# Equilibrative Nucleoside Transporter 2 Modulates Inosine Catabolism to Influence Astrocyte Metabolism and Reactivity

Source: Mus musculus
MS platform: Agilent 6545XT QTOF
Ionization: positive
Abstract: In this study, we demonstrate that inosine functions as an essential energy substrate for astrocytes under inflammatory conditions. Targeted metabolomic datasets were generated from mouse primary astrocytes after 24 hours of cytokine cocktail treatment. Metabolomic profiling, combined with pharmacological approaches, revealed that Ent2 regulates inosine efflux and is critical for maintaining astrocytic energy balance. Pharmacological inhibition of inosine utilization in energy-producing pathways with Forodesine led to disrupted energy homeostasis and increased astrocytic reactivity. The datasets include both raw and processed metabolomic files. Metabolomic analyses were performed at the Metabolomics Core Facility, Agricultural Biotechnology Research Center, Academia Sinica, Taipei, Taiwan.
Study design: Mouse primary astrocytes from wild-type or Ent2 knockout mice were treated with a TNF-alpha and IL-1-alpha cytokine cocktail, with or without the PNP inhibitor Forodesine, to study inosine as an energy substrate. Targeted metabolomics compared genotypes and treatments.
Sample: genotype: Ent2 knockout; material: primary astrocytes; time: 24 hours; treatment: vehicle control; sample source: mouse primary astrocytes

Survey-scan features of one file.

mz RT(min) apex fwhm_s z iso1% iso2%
87.044 4.02 2.6e3 6 - - -
160.134 4.10 1.0e4 6 1 9 -
553.169 4.14 8.8e4 3 1 9 4
537.195 4.14 2.5e4 3 1 10 2
515.213 4.14 1.9e4 3 1 11 -
810.270 4.14 5.1e3 3 1 17 7
230.922 4.14 1.9e3 6 - - -
214.948 4.14 1.5e3 6 - - -
794.295 4.14 1.4e3 3 1 22 -
258.111 4.15 1.4e6 5 1 7 1
296.067 4.15 5.8e5 7 1 6 4
104.107 4.15 1.7e5 6 1 4 -
280.093 4.15 1.6e5 7 1 5 1
184.073 4.15 3.1e4 5 1 4 -
86.096 4.15 3.1e4 6 1 4 -
221.018 4.15 2.4e4 6 1 4 -
125.000 4.15 1.5e4 5 1 2 -
166.063 4.15 6.1e3 5 1 7 -
98.984 4.15 1.9e3 5 - - -
236.993 4.15 3.5e4 6 1 3 4
284.106 4.15 3.9e3 5 1 10 -
362.083 4.15 3.3e3 5 1 13 -
400.039 4.16 3.4e3 6 1 16 11
442.086 4.17 2.0e3 5 1 16 -
369.213 4.25 3.5e3 8 1 19 -
576.064 4.25 3.0e3 4 1 19 21
538.109 4.25 8.3e3 4 1 17 11
357.212 4.25 5.1e3 9 1 16 -
127.123 4.29 4.5e3 75 - - -
84.081 4.42 4.1e4 65 - - -
112.112 4.42 8.8e3 64 - - -
461.056 4.46 2.4e4 3 1 11 11
445.081 4.46 6.7e3 3 1 13 7
423.100 4.47 1.1e5 3 1 9 4
260.069 4.47 2.9e3 3 - - -
443.065 4.48 2.0e3 3 - - -
421.084 4.49 2.6e4 3 1 11 -
459.039 4.49 5.6e3 3 1 12 -
84.045 4.52 1.6e5 4 1 3 -
102.055 4.52 1.8e4 4 1 4 -
130.050 4.52 8.9e3 4 1 6 -
148.060 4.52 4.1e3 4 - - -
56.049 4.52 3.1e3 4 - - -
245.954 4.52 2.7e3 4 - - -
85.028 4.52 2.6e3 4 - - -
223.972 4.52 2.2e3 3 - - -
261.928 4.53 2.2e3 4 - - -
112.099 4.54 2.1e3 8 - - -
129.102 4.55 6.9e3 7 1 7 -
139.123 4.55 1.9e3 78 - - -
160.901 4.57 3.0e3 4 - - -
176.875 4.58 4.7e3 4 - - -
231.938 4.63 2.5e3 4 - - -
247.912 4.63 2.0e3 4 - - -
110.071 4.68 4.9e3 7 - - -
227.114 4.69 6.2e3 5 1 9 -
98.060 4.69 4.1e3 3 - - -
144.065 4.69 1.9e3 3 - - -
156.077 4.69 6.2e3 5 1 6 -
85.085 4.70 1.7e3 66 - - -
261.144 4.75 2.1e3 3 - - -
176.875 4.76 4.5e3 24 - - -
98.975 4.89 1.6e3 52 - - -
160.901 4.92 3.8e3 25 - - -
348.070 5.00 2.7e4 3 1 6 -
136.062 5.01 9.8e3 3 1 5 -
141.138 5.02 4.6e3 64 - - -
203.223 5.02 3.8e3 62 - - -
115.123 5.02 2.1e3 57 - - -
215.223 5.06 2.3e4 60 - - -
646.043 5.08 3.1e3 4 1 16 -
608.087 5.09 4.6e3 3 1 16 -
204.086 5.09 3.0e3 3 - - -
664.115 5.11 1.1e4 3 1 15 -
98.096 5.13 7.0e3 65 - - -
129.139 5.14 1.8e4 66 1 7 -
227.223 5.14 8.8e3 69 - - -
146.165 5.15 1.0e4 41 1 9 -
89.108 5.16 5.6e3 51 - - -
216.226 5.16 2.0e3 61 - - -
176.875 5.17 2.9e3 6 - - -
160.901 5.18 3.3e3 5 - - -
72.081 5.20 8.1e3 72 1 11 -
97.028 5.22 1.5e3 3 - - -
489.114 5.24 2.9e4 2 1 8 -
170.057 5.24 5.3e3 3 - - -
527.069 5.24 2.4e3 2 - - -
212.044 5.24 1.1e5 2 1 2 -
423.078 5.24 7.8e3 2 1 7 -
90.055 5.24 7.2e3 3 - - -
114.066 5.24 6.0e3 3 - - -
249.999 5.24 4.9e3 3 - - -
132.076 5.24 3.9e3 3 - - -
122.996 5.24 3.7e3 3 - - -
123.979 5.24 3.6e3 3 - - -
231.988 5.24 3.4e3 3 - - -
195.017 5.24 2.6e3 3 - - -
258.110 5.24 2.6e3 4 - - -
136.048 5.24 2.0e3 4 - - -
152.022 5.24 2.0e3 4 - - -
461.033 5.24 2.0e3 2 - - -
445.060 5.24 2.0e3 2 - - -
290.020 5.24 1.8e3 3 - - -
216.014 5.25 3.9e3 3 - - -
526.126 5.26 7.7e3 3 1 18 8
129.139 5.29 1.5e4 8 1 7 -
176.875 5.29 1.8e3 3 - - -
215.223 5.30 2.1e4 8 - - -
112.112 5.30 7.2e3 8 - - -
160.901 5.30 1.9e3 7 - - -
203.223 5.31 3.5e3 7 1 12 -
250.093 5.32 2.5e3 6 - - -
324.059 5.32 1.5e3 3 - - -
399.144 5.33 2.1e4 4 1 13 3
137.045 5.34 2.4e4 3 1 5 -
387.009 5.34 3.5e3 3 1 11 -
371.036 5.34 1.5e3 4 - - -
357.122 5.34 2.0e3 5 1 16 -
146.165 5.37 1.0e4 8 1 8 -
158.165 5.38 8.0e3 46 - - -
203.149 5.39 1.8e3 3 - - -
174.896 5.41 1.6e3 9 - - -
98.984 5.45 1.7e3 5 - - -
465.991 5.47 2.2e3 4 - - -
428.036 5.48 5.3e4 3 1 6 1
136.062 5.48 3.7e3 4 - - -
112.051 5.50 3.0e3 3 - - -
142.027 5.56 5.6e3 3 - - -
179.982 5.56 1.7e3 6 - - -
283.045 5.57 1.7e3 3 - - -
340.080 5.59 3.3e3 2 - - -
258.110 5.59 1.5e3 13 - - -
728.168 5.66 2.4e4 3 1 17 8
262.051 5.74 1.1e5 9 - - -
184.074 5.74 3.0e6 7 1 5 -
86.097 5.74 2.4e5 6 1 3 -
125.000 5.74 2.0e5 6 1 1 -
166.063 5.74 2.7e4 6 1 4 -
80.974 5.74 6.4e3 6 - - -
286.086 5.74 4.8e3 8 - - -
202.976 5.74 1.8e3 9 - - -
367.140 5.75 1.7e5 4 1 5 1
98.985 5.75 3.6e4 6 - - -
104.107 5.75 1.9e4 6 1 5 -
222.029 5.75 1.5e4 6 1 5 5
427.105 5.75 8.7e3 4 1 10 -
71.073 5.75 2.6e3 6 - - -
62.964 5.75 2.1e3 7 - - -
206.056 5.76 1.3e4 7 1 5 -
264.050 5.77 2.5e3 8 - - -
184.967 5.77 1.9e3 9 - - -
146.981 5.77 1.8e3 7 - - -
263.052 5.78 5.4e3 8 - - -
158.165 5.84 2.2e3 5 - - -
89.108 5.85 1.6e3 5 - - -
508.003 5.90 5.9e4 6 1 6 -
545.957 5.91 6.5e3 7 1 8 -
529.983 5.91 5.3e3 7 1 12 -
247.094 5.93 2.4e3 7 1 14 -
136.062 5.96 3.9e4 10 1 4 -
119.035 5.98 2.1e3 10 - - -
444.030 6.04 1.5e3 4 - - -
112.112 6.09 1.8e3 5 - - -
146.165 6.11 2.3e3 5 - - -
116.071 6.12 2.1e4 5 1 5 -
175.120 6.13 1.9e5 4 1 4 -
130.097 6.13 1.3e4 5 1 6 -
158.093 6.13 4.1e3 5 - - -
70.066 6.13 2.3e3 5 - - -
262.051 6.14 3.2e3 6 - - -
184.073 6.15 6.1e4 6 - - -
613.160 6.18 2.1e5 4 1 16 6
651.114 6.18 5.9e3 5 1 19 -
484.975 6.18 2.8e3 5 - - -
635.140 6.18 4.7e3 5 1 18 -
189.134 6.23 4.3e3 7 1 10 6
483.990 6.36 1.7e3 5 - - -
112.051 6.38 3.2e3 8 - - -
375.224 6.47 1.0e4 3 1 13 -
130.086 6.47 7.2e3 8 - - -
147.113 6.48 2.3e3 8 - - -
523.997 6.49 3.9e3 4 1 10 -
189.160 6.53 1.6e4 7 1 10 -
171.149 6.63 1.7e3 6 - - -
260.197 6.64 1.8e4 6 1 9 -
144.102 6.64 2.3e3 7 - - -
484.275 6.65 1.7e3 6 1 26 -
242.642 6.66 4.0e3 5 2 26 -
218.149 6.74 2.8e3 5 - - -
144.102 6.86 1.1e5 6 1 5 -
84.081 6.86 8.0e4 8 1 3 -
161.129 6.86 2.8e4 6 1 5 -
72.081 6.86 2.3e4 8 1 10 -
118.086 6.92 2.1e3 127 - - -
141.138 6.97 3.1e3 85 - - -
203.223 6.98 1.5e3 62 - - -
246.182 6.99 1.4e5 6 1 6 1
142.086 7.00 5.6e3 9 1 7 -
230.186 7.01 8.0e3 9 1 11 -
98.096 7.03 4.9e3 92 - - -
146.165 7.04 7.7e3 64 - - -
129.139 7.07 8.4e3 64 - - -
89.108 7.07 4.6e3 85 - - -
127.123 7.07 2.8e3 84 - - -
112.112 7.08 4.0e3 65 - - -
158.165 7.09 8.1e3 84 - - -
262.177 7.12 2.0e3 24 - - -
357.250 7.14 1.1e4 10 1 16 -
261.174 7.16 2.4e4 22 - - -
227.223 7.16 9.0e3 251 - - -
173.074 7.16 3.5e3 21 1 10 -
175.144 7.17 1.9e3 9 - - -
215.223 7.21 1.3e4 65 - - -
298.186 7.24 3.3e3 10 - - -
115.123 7.25 1.9e3 85 - - -
369.249 7.37 2.4e3 10 1 18 -
1001.094 7.60 3.4e3 4 1 53 11
624.067 7.60 1.6e3 5 - - -
709.936 7.61 1.2e5 3 1 3 -
828.090 7.61 1.1e5 3 1 4 -
710.079 7.61 1.1e5 3 1 2 -
993.506 7.61 9.5e4 3 1 9 1
993.707 7.61 9.0e4 3 1 4 1
828.424 7.61 8.1e4 3 1 3 -
710.222 7.61 8.0e4 3 1 2 -
827.923 7.61 7.7e4 3 3 139 -
709.793 7.61 7.7e4 3 1 6 -
993.907 7.61 6.6e4 3 1 3 -
993.306 7.61 6.2e4 3 1 26 2
710.365 7.61 4.8e4 3 1 2 -
994.107 7.61 3.8e4 3 1 4 -
709.649 7.61 2.7e4 3 1 40 -
827.755 7.61 2.5e4 3 - - -
710.508 7.61 2.4e4 3 1 3 -
828.758 7.61 2.3e4 3 1 6 -
993.104 7.61 1.9e4 3 - - -
621.320 7.61 9.5e3 3 - - -
998.101 7.61 9.0e3 3 1 6 -
997.901 7.61 8.8e3 4 1 14 -
621.445 7.61 8.5e3 4 - - -
998.301 7.61 7.0e3 3 - - -
997.700 7.61 6.7e3 3 1 34 -
1241.626 7.61 3.3e3 3 1 22 -
831.752 7.61 3.3e3 4 3 78 -
1001.295 7.61 3.2e3 3 1 47 -
713.218 7.61 3.0e3 4 - - -
1241.375 7.61 2.7e3 3 2 127 -
997.500 7.61 2.5e3 4 - - -
831.585 7.61 2.5e3 4 3 150 -
1242.127 7.61 2.4e3 3 - - -
621.820 7.61 2.3e3 4 - - -
1000.893 7.61 2.3e3 4 1 71 31
834.414 7.61 2.0e3 4 2 56 -
715.356 7.61 1.9e3 3 - - -
721.217 7.61 1.9e3 3 - - -
1005.493 7.61 1.7e3 3 1 24 -
715.642 7.61 1.5e3 3 1 27 -
841.085 7.61 1.4e3 3 3 99 -
621.194 7.62 6.5e3 4 2 56 -
621.570 7.62 6.4e3 4 - - -
998.502 7.62 4.7e3 3 - - -
1001.496 7.62 2.6e3 3 1 59 -
621.068 7.62 2.3e3 4 1 24 -
713.361 7.62 2.3e3 5 - - -
712.931 7.62 2.2e3 4 - - -
715.500 7.62 1.8e3 4 1 23 -
713.504 7.62 1.8e3 4 - - -
1001.696 7.62 1.8e3 4 1 53 -
721.074 7.62 1.7e3 4 - - -
713.075 7.62 3.0e3 4 - - -
112.112 7.82 3.1e3 96 - - -
246.181 7.87 2.1e3 7 - - -
206.152 7.97 2.0e3 15 2 22 -
779.520 8.09 2.4e3 22 - - -
779.429 8.09 1.8e3 25 - - -
779.793 8.09 1.7e3 22 - - -
779.702 8.11 2.0e3 22 - - -
952.856 8.12 1.7e3 22 - - -
952.522 8.12 2.8e3 21 - - -
952.299 8.13 1.5e3 22 - - -
952.410 8.14 2.2e3 23 3 114 -
952.633 8.16 2.8e3 21 - - -
779.611 8.17 2.5e3 21 - - -
224.128 8.65 4.9e3 260 - - -
343.144 8.96 6.3e3 18 1 12 -
510.196 8.96 2.1e3 17 - - -
176.092 8.97 3.7e3 18 - - -
685.280 8.98 2.6e3 17 1 24 -
343.646 8.98 2.0e3 15 2 37 -
330.232 9.55 1.5e3 47 1 20 -
83.911 9.77 2.3e3 542 - - -
201.102 12.44 2.5e3 115 - - -
122.081 12.99 2.2e3 370 - - -
116.107 13.10 7.6e3 79 - - -
